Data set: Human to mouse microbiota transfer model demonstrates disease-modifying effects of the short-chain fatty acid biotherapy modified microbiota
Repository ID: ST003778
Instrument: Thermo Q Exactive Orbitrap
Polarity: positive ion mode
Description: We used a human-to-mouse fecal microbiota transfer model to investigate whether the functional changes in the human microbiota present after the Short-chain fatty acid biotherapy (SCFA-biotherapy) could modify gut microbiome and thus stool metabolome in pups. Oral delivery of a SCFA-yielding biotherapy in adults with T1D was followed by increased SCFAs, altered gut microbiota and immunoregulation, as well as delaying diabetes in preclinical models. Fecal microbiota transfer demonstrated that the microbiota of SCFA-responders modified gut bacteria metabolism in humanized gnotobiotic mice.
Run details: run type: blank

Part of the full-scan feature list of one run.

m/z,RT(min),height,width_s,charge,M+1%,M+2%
259.2207,4.46,1.7e6,12,-,-,-
681.5220,4.46,4.7e5,30,-,-,-
227.6778,4.48,5.3e5,20,-,-,-
135.1020,4.51,1.8e6,9,-,-,-
344.2279,4.51,8.1e5,16,1,19,-
159.1130,4.51,7.1e5,12,-,-,-
172.1701,4.54,1.4e6,69,-,-,-
200.2016,4.54,8.1e5,71,-,-,-
155.1071,4.55,6.2e5,26,-,-,-
283.1760,4.58,1.2e6,10,-,-,-
129.1277,4.58,4.7e5,20,-,-,-
146.1180,4.60,5.6e5,8,-,-,-
186.1495,4.60,4.6e5,74,-,-,-
413.2890,4.62,9.3e5,7,2,61,-
244.2019,4.63,6.3e6,7,-,-,-
256.1763,4.63,3.8e6,7,1,11,-
239.1394,4.63,3.1e6,7,1,14,-
167.1072,4.63,1.8e6,15,1,9,-
198.1495,4.63,1.6e6,6,1,12,-
216.1601,4.63,1.4e6,7,-,-,-
185.1178,4.63,1.0e6,15,-,-,-
599.4026,4.65,7.6e6,6,1,33,8
239.1499,4.65,7.1e6,7,1,11,-
300.2032,4.65,6.3e6,9,2,19,-
372.2501,4.65,1.7e6,6,-,-,-
252.1448,4.65,1.3e6,6,-,-,-
173.0814,4.65,7.7e5,26,-,-,-
616.4282,4.65,6.4e5,5,1,47,-
130.0866,4.65,5.7e5,70,-,-,-
261.1211,4.65,4.6e5,5,-,-,-
235.1183,4.66,1.1e6,8,-,-,-
183.1022,4.66,7.4e5,35,-,-,-
228.1237,4.66,5.7e5,10,-,-,-
212.1498,4.66,5.4e5,9,-,-,-
227.1760,4.68,2.6e7,15,1,12,-
195.1234,4.68,4.0e6,11,1,9,-
259.2209,4.84,8.1e5,11,-,-,-
198.1496,4.85,9.6e5,5,-,-,-
216.1601,4.85,9.1e5,6,-,-,-
244.2020,4.87,5.2e6,9,-,-,-
344.2284,4.87,6.6e5,7,-,-,-
300.2023,4.89,3.2e6,9,1,16,-
395.2159,4.89,1.4e6,9,1,22,-
283.1760,4.89,1.1e6,9,-,-,-
188.1289,4.89,8.0e5,24,1,14,-
194.0855,4.89,5.1e5,86,-,-,-
373.2338,4.90,5.7e7,10,1,21,3
355.2234,4.90,1.5e6,11,1,21,-
170.1182,4.90,1.1e6,23,-,-,-
145.0765,4.90,9.7e5,92,-,-,-
462.3497,4.90,8.6e5,10,2,52,-
162.9296,4.90,4.7e5,80,-,-,-
234.0778,4.92,2.2e6,75,-,-,-
224.1290,4.92,4.6e5,81,-,-,-
112.0872,4.93,1.2e6,104,-,-,-
190.1081,4.93,7.5e5,62,-,-,-
212.0958,4.95,2.7e7,82,1,7,4
349.2651,4.95,2.0e6,33,2,46,-
139.0183,4.95,7.7e5,81,-,-,-
225.1471,4.95,5.2e5,83,-,-,-
159.1128,4.95,5.1e5,20,-,-,-
123.0406,4.95,5.0e5,75,-,-,-
141.1139,4.96,2.9e6,103,-,-,-
256.1762,4.96,2.0e6,15,1,10,-
162.0766,4.96,1.1e6,89,-,-,-
255.1345,4.96,8.2e5,77,-,-,-
97.9915,4.96,7.2e5,77,-,-,-
202.9224,4.96,6.4e5,76,-,-,-
268.8937,4.96,5.3e5,77,-,-,-
171.1134,4.98,3.3e6,85,-,-,-
104.0708,4.98,1.2e6,88,-,-,-
150.1130,4.98,5.5e5,84,-,-,-
229.1829,5.00,2.0e6,24,1,5,-
194.1184,5.00,7.4e5,93,-,-,-
122.0684,5.25,6.1e5,86,-,-,-
138.0918,5.36,2.8e6,103,-,-,-
121.0651,5.38,6.6e6,102,-,-,-
204.0986,5.38,1.8e6,115,-,-,-
146.0816,5.38,1.3e6,108,-,-,-
214.1194,5.38,1.1e6,118,1,9,-
180.0873,5.38,7.6e5,102,-,-,-
615.4047,5.67,7.4e5,68,-,-,-
340.8824,5.78,4.9e5,159,-,-,-
318.9007,5.98,5.1e5,164,-,-,-
244.2019,6.14,7.1e5,8,-,-,-
185.1292,6.15,5.2e5,103,-,-,-
195.1235,6.17,4.2e6,6,1,8,-
212.1497,6.17,5.4e5,6,-,-,-
114.0916,6.19,1.4e7,93,1,8,-
152.1286,6.19,5.6e5,97,-,-,-
274.9109,6.20,7.9e5,169,-,-,-
229.1829,6.20,5.5e5,10,-,-,-
168.1236,6.27,7.5e5,96,-,-,-
257.1502,7.39,4.9e5,56,-,-,-
383.2182,7.45,6.2e5,105,-,-,-
85.0762,7.51,6.3e5,7,-,-,-
101.0711,7.51,5.6e5,7,-,-,-
276.1965,7.53,3.4e6,74,1,20,-
400.2449,7.53,8.6e5,66,-,-,-
102.0916,7.53,7.4e5,29,-,-,-
241.1553,7.53,5.4e5,44,-,-,-
155.0820,7.53,5.1e5,68,-,-,-
405.2002,7.53,4.7e5,33,-,-,-
195.1235,7.56,1.2e6,13,-,-,-
239.1283,7.56,7.7e5,83,-,-,-
163.0758,7.58,7.8e5,62,-,-,-
149.0238,7.59,2.1e6,20,-,-,-
227.1397,7.59,5.5e5,9,-,-,-
144.9826,7.61,7.9e6,16,1,4,42
453.3972,7.61,1.8e6,6,-,-,-
613.4167,7.61,1.4e6,6,-,-,-
340.3160,7.61,1.4e6,7,-,-,-
235.9135,7.61,1.3e6,6,-,-,-
233.9155,7.61,1.2e6,6,-,-,-
256.1659,7.61,8.8e5,8,-,-,-
195.0659,7.61,8.1e5,8,-,-,-
151.0969,7.62,3.3e6,7,-,-,-
331.2548,7.62,2.9e6,12,2,58,-
209.1654,7.62,1.4e6,6,-,-,-
227.1524,7.62,1.4e6,7,-,-,-
343.2960,7.62,1.1e6,5,-,-,-
113.3348,7.62,1.0e6,8,-,-,-
679.3912,7.62,9.8e5,10,-,-,-
249.1582,7.62,9.5e5,6,-,-,-
246.1342,7.62,6.8e5,10,-,-,-
213.1785,7.62,5.9e5,11,-,-,-
262.1447,7.62,5.5e5,10,-,-,-
453.3445,7.64,3.0e8,8,1,27,4
470.3711,7.64,5.6e7,8,1,29,4
387.2495,7.64,1.8e7,7,1,21,4
696.5390,7.64,1.7e7,7,1,39,12
701.4946,7.64,1.5e7,6,1,45,8
475.3263,7.64,8.7e6,6,1,33,-
168.1235,7.64,1.5e6,7,-,-,-
100.1125,7.64,1.1e6,7,-,-,-
404.2337,7.64,9.3e5,8,2,56,-
97.6840,7.64,7.2e5,7,-,-,-
469.3402,7.64,6.3e5,8,-,-,-
100.1091,7.64,5.8e5,8,-,-,-
394.1906,7.64,5.1e5,5,-,-,-
340.2599,7.65,4.9e8,6,2,42,-
227.1760,7.65,1.8e8,7,1,12,3
679.5122,7.65,1.3e8,8,1,41,10
351.2510,7.65,1.6e7,7,2,45,-
239.1396,7.65,1.1e7,8,1,16,-
276.7285,7.65,5.3e6,11,2,52,-
227.6777,7.65,3.1e6,8,-,-,-
85.0640,7.65,1.5e6,6,-,-,-
261.1214,7.65,1.3e6,9,-,-,-
244.1912,7.65,1.2e6,7,-,-,-
226.1806,7.65,1.1e6,5,-,-,-
100.0759,7.65,1.1e6,5,-,-,-
362.2417,7.65,9.1e5,6,-,-,-
412.7979,7.65,9.0e5,7,-,-,-
187.1082,7.65,7.7e5,3,-,-,-
144.0659,7.65,7.4e5,4,-,-,-
85.1894,7.65,7.4e5,6,-,-,-
212.1651,7.65,7.1e5,6,-,-,-
566.4290,7.65,6.7e5,9,-,-,-
230.1752,7.65,6.6e5,7,-,-,-
415.2235,7.65,5.7e5,10,-,-,-
169.8767,7.65,5.6e5,10,-,-,-
127.0868,7.65,5.1e5,8,-,-,-
142.0867,7.65,4.7e5,17,-,-,-
129.1025,7.65,4.6e5,11,-,-,-
123.0556,7.67,1.3e7,4,1,7,-
453.8460,7.67,1.1e7,5,1,5,-
124.0971,7.67,1.0e7,4,-,-,-
107.0705,7.67,8.0e6,4,-,-,-
599.4022,7.67,4.9e6,5,1,26,-
170.1181,7.67,3.7e6,5,-,-,-
217.1078,7.67,3.6e6,5,-,-,-
188.1290,7.67,2.7e6,4,-,-,-
252.1447,7.67,2.4e6,5,-,-,-
372.2502,7.67,1.9e6,5,-,-,-
235.1183,7.67,1.9e6,5,-,-,-
464.3355,7.67,1.9e6,6,2,40,-
89.0599,7.67,1.7e6,4,-,-,-
130.0866,7.67,1.6e6,6,-,-,-
257.1000,7.67,1.5e6,6,-,-,-
155.1183,7.67,1.5e6,6,-,-,-
228.1236,7.67,1.3e6,6,-,-,-
129.0524,7.67,1.2e6,4,-,-,-
173.0810,7.67,1.2e6,5,-,-,-
204.1238,7.67,1.2e6,4,-,-,-
202.1809,7.67,1.1e6,5,-,-,-
371.2652,7.67,1.1e6,4,-,-,-
244.2019,7.67,1.0e6,7,-,-,-
216.1600,7.67,1.0e6,7,-,-,-
187.1447,7.67,1.0e6,6,-,-,-
348.2578,7.67,9.5e5,9,-,-,-
135.1019,7.67,8.6e5,4,-,-,-
183.1022,7.67,8.5e5,6,-,-,-
299.7135,7.67,8.5e5,5,-,-,-
598.4182,7.67,7.9e5,4,-,-,-
156.1023,7.67,7.7e5,5,-,-,-
89.0711,7.67,7.1e5,4,-,-,-
180.1025,7.67,6.7e5,8,-,-,-
142.1231,7.67,6.3e5,5,-,-,-
198.1494,7.67,6.3e5,8,-,-,-
153.1025,7.67,6.3e5,7,-,-,-
166.0871,7.67,6.1e5,4,-,-,-
173.1290,7.67,5.9e5,5,-,-,-
226.0829,7.67,5.7e5,87,-,-,-
238.1813,7.67,5.6e5,6,-,-,-
111.0556,7.67,4.7e5,5,-,-,-
413.2886,7.68,2.7e6,6,2,66,-
148.0972,7.68,2.1e6,5,-,-,-
300.2049,7.68,1.4e6,6,-,-,-
128.0709,7.68,7.4e5,13,-,-,-
228.2692,7.68,7.0e5,4,-,-,-
114.0665,7.68,5.2e5,5,-,-,-
452.3585,7.68,4.8e5,11,-,-,-
223.1151,7.70,6.2e5,4,-,-,-
343.3051,7.70,5.1e5,5,-,-,-
220.1703,7.75,4.7e5,34,-,-,-
124.0397,7.94,8.1e5,21,-,-,-
134.0816,7.95,5.0e6,10,1,5,-
116.0709,7.95,1.1e6,14,1,7,-
106.0865,7.95,6.3e5,11,-,-,-
156.0654,7.97,5.9e5,37,-,-,-
637.3867,8.11,3.3e6,18,-,-,-
250.0517,8.14,9.1e5,30,-,-,-
615.4047,8.16,2.2e7,23,1,37,10
234.0778,8.16,6.0e6,28,1,8,5
118.0866,8.16,1.5e6,96,1,8,-
638.3899,8.17,1.2e6,17,1,31,9
373.2341,8.20,2.8e6,56,-,-,-
618.4072,8.20,5.8e5,25,1,21,-
103.0505,8.22,5.0e5,10,-,-,-
141.1139,8.30,2.5e6,80,1,9,-
374.2375,8.31,6.0e5,55,1,27,-
266.0804,8.83,7.5e5,13,-,-,-
140.0381,8.85,4.5e5,14,-,-,-
222.1165,8.87,5.0e7,15,1,10,5
244.0985,8.87,4.2e6,14,1,11,5
260.0725,8.87,5.2e5,14,1,13,-
130.1594,8.98,1.3e7,45,-,-,-
131.1627,9.05,1.1e6,44,-,-,-
150.1129,9.21,3.1e6,19,1,7,-
214.1193,9.28,1.0e6,196,-,-,-
493.2822,9.29,8.1e5,186,-,-,-
146.0642,9.29,5.6e5,14,-,-,-
373.2339,9.31,1.4e7,72,1,21,3
241.1666,9.31,5.9e5,117,-,-,-
228.1349,9.32,5.3e5,93,-,-,-
141.1139,9.53,3.0e6,220,-,-,-
349.2653,9.64,1.1e6,77,-,-,-
250.1188,9.65,5.7e5,24,-,-,-
176.1141,9.89,2.5e7,16,-,-,-
129.1050,9.89,5.7e6,15,-,-,-
175.1107,9.90,9.5e5,16,-,-,-
190.1081,10.00,6.5e5,232,-,-,-
136.0641,10.29,1.5e6,34,-,-,-
92.1104,10.40,1.7e6,8,-,-,-
139.1194,10.51,3.8e7,17,-,-,-
92.1104,10.51,2.8e6,14,-,-,-
138.1161,10.51,1.0e6,16,-,-,-
194.0854,10.51,6.7e5,221,-,-,-
214.1007,10.51,4.7e5,217,-,-,-
223.0762,10.53,5.0e5,14,-,-,-
193.1424,10.59,2.0e6,55,1,9,-
274.1405,10.62,4.8e5,262,-,-,-
304.1774,10.64,2.2e6,141,-,-,-
192.1390,10.65,1.5e7,57,-,-,-
204.0986,10.67,4.4e6,215,1,9,-
139.1195,11.03,1.9e7,17,-,-,-
132.1029,11.03,6.5e5,25,-,-,-
138.1161,11.03,5.6e5,17,-,-,-
180.1162,11.14,4.2e6,15,-,-,-
181.1133,11.16,5.8e5,12,-,-,-
141.0374,11.26,5.7e5,15,-,-,-
119.0554,11.28,6.0e6,14,-,-,-
171.1134,11.30,4.0e6,321,-,-,-
195.1223,11.30,5.5e5,145,-,-,-
166.0893,11.30,5.2e5,34,-,-,-
138.0489,11.33,9.5e5,17,-,-,-
156.0725,11.36,5.9e6,16,-,-,-
138.0552,11.45,4.9e5,13,-,-,-
132.0946,11.50,9.8e5,5,-,-,-
212.0746,11.50,4.7e5,167,-,-,-
212.1169,11.51,5.1e5,238,-,-,-
199.1017,11.55,5.3e5,13,-,-,-
218.1288,11.58,1.1e7,18,-,-,-
200.1053,11.58,4.0e6,18,-,-,-
127.0730,11.59,3.7e6,15,-,-,-
195.1353,11.59,2.2e6,19,-,-,-
132.1324,11.61,1.5e6,7,-,-,-
217.1240,11.61,1.1e6,16,-,-,-
132.0994,11.61,1.0e6,8,-,-,-
240.1109,11.61,7.1e5,20,-,-,-
449.1931,11.62,5.9e5,257,-,-,-
155.0544,11.69,1.0e6,14,-,-,-
132.1298,11.72,1.5e6,16,-,-,-
132.0924,11.72,7.4e5,5,-,-,-
132.0727,11.75,5.3e5,40,-,-,-
164.0922,11.76,1.1e6,18,-,-,-
132.1514,11.78,5.1e5,7,-,-,-
132.1053,11.81,1.6e6,53,-,-,-
166.0895,11.81,4.9e5,23,-,-,-
132.1272,11.83,1.4e6,18,-,-,-
132.1134,11.89,2.0e8,71,1,6,-
133.1106,11.89,2.1e6,74,-,-,-
132.1544,11.92,5.4e5,42,-,-,-
132.0999,11.93,1.2e6,5,-,-,-
132.1239,11.98,2.1e6,52,-,-,-
132.1340,11.98,9.9e5,7,-,-,-
132.0954,12.00,1.7e6,7,-,-,-
132.1217,12.00,1.4e6,40,-,-,-
716.8309,12.00,7.8e5,120,-,-,-
128.9361,12.00,4.5e5,7,-,-,-
132.1030,12.03,2.1e6,45,-,-,-
132.1308,12.03,1.7e6,16,-,-,-
132.0932,12.09,9.1e5,6,-,-,-
128.9698,12.09,5.6e5,13,-,-,-
132.1271,12.14,9.8e5,17,-,-,-
104.0708,12.15,1.9e6,434,-,-,-
156.1137,12.18,6.2e5,67,-,-,-
211.1302,12.20,5.2e5,15,-,-,-
132.1332,12.21,7.9e5,19,-,-,-
178.1233,12.21,7.0e5,67,-,-,-
884.7961,12.23,5.5e5,117,-,-,-
570.8489,12.24,5.3e5,91,-,-,-
148.0972,12.32,6.2e5,173,-,-,-
132.0937,12.35,8.5e5,12,-,-,-
128.9348,12.35,5.0e5,6,-,-,-
124.1004,12.37,1.3e7,18,-,-,-
128.9376,12.37,6.0e5,24,-,-,-
234.0777,12.38,5.9e6,254,1,10,-
106.9718,12.38,1.1e6,105,-,-,-
446.8464,12.43,8.6e5,105,-,-,-
352.2540,12.43,7.4e5,95,-,-,-
102.1279,12.43,5.2e5,114,-,-,-
800.8137,12.45,6.1e5,131,-,-,-
166.0894,12.49,4.9e5,6,-,-,-
128.9435,12.51,9.1e5,20,-,-,-
128.9618,12.52,5.7e5,57,-,-,-
208.9392,12.52,5.4e5,75,-,-,-
212.9365,12.54,1.3e6,93,-,-,-
464.8836,12.54,9.8e5,86,-,-,-
186.9448,12.54,4.7e5,203,-,-,-
252.9289,12.55,1.7e6,89,-,-,-
128.9639,12.55,7.9e5,42,-,-,-
128.9453,12.55,7.0e5,39,-,-,-
166.0895,12.55,4.6e5,9,-,-,-
173.1040,12.57,5.8e5,299,-,-,-
122.0719,12.59,5.3e5,14,-,-,-
702.4971,12.59,5.0e5,84,-,-,-
128.9538,12.60,7.7e7,105,-,-,-
168.9466,12.60,1.3e7,99,-,-,-
122.0747,12.60,7.1e5,5,-,-,-
402.8834,12.63,1.1e6,93,-,-,-
358.9189,12.63,9.1e5,80,-,-,-
116.0709,12.63,8.0e5,25,-,-,-
694.8490,12.63,5.3e5,78,-,-,-
122.0847,12.65,1.1e8,15,1,0,-
274.9109,12.65,4.3e6,97,-,-,-
380.8753,12.65,1.1e6,108,-,-,-
121.0877,12.65,1.1e6,15,-,-,-
121.0814,12.66,2.4e6,16,-,-,-
144.0665,12.66,6.0e5,22,-,-,-
130.9581,12.66,5.8e5,85,-,-,-
424.8651,12.66,5.6e5,115,-,-,-
296.9188,12.69,3.3e6,95,-,-,-
162.9296,12.69,1.2e6,220,-,-,-
122.0755,12.69,9.1e5,10,-,-,-
122.0995,12.69,8.4e5,6,-,-,-
269.1290,12.69,8.0e5,117,-,-,-
128.9699,12.69,6.4e5,6,-,-,-
132.1299,12.69,5.9e5,6,-,-,-
122.0677,12.69,5.2e5,7,-,-,-
340.8823,12.71,2.1e6,110,-,-,-
526.8848,12.71,1.4e6,80,1,10,-
274.9349,12.71,9.1e5,85,-,-,-
122.0920,12.71,6.2e5,12,-,-,-
395.2161,12.72,8.1e5,149,-,-,-
202.9224,12.74,1.1e6,217,-,-,-
380.9012,12.76,1.8e6,97,-,-,-
486.8684,12.76,7.3e5,85,-,-,-
234.9184,12.77,1.1e7,93,-,-,-
351.2511,12.77,7.5e6,113,2,42,-
475.3265,12.77,4.2e6,92,1,26,4
194.1183,12.77,3.5e6,123,-,-,-
318.9007,12.77,3.5e6,89,-,-,-
224.1288,12.77,2.9e6,145,-,-,-
701.4946,12.77,1.1e6,124,-,-,-
362.2422,12.77,1.1e6,76,-,-,-
167.1041,12.77,9.6e5,15,-,-,-
249.1580,12.77,5.9e5,38,-,-,-
610.8665,12.77,5.4e5,86,-,-,-
548.8669,12.79,8.5e5,122,-,-,-
442.9021,12.79,4.6e5,80,-,-,-
129.9572,12.80,9.7e5,99,-,-,-
202.0694,12.80,5.7e5,199,-,-,-
305.2291,12.89,5.9e5,20,-,-,-
144.0812,12.93,4.6e5,82,-,-,-
88.0758,12.97,5.7e5,28,-,-,-
128.9346,12.97,5.6e5,7,-,-,-
192.1091,13.00,3.8e6,20,-,-,-
632.8489,13.02,8.0e5,142,-,-,-
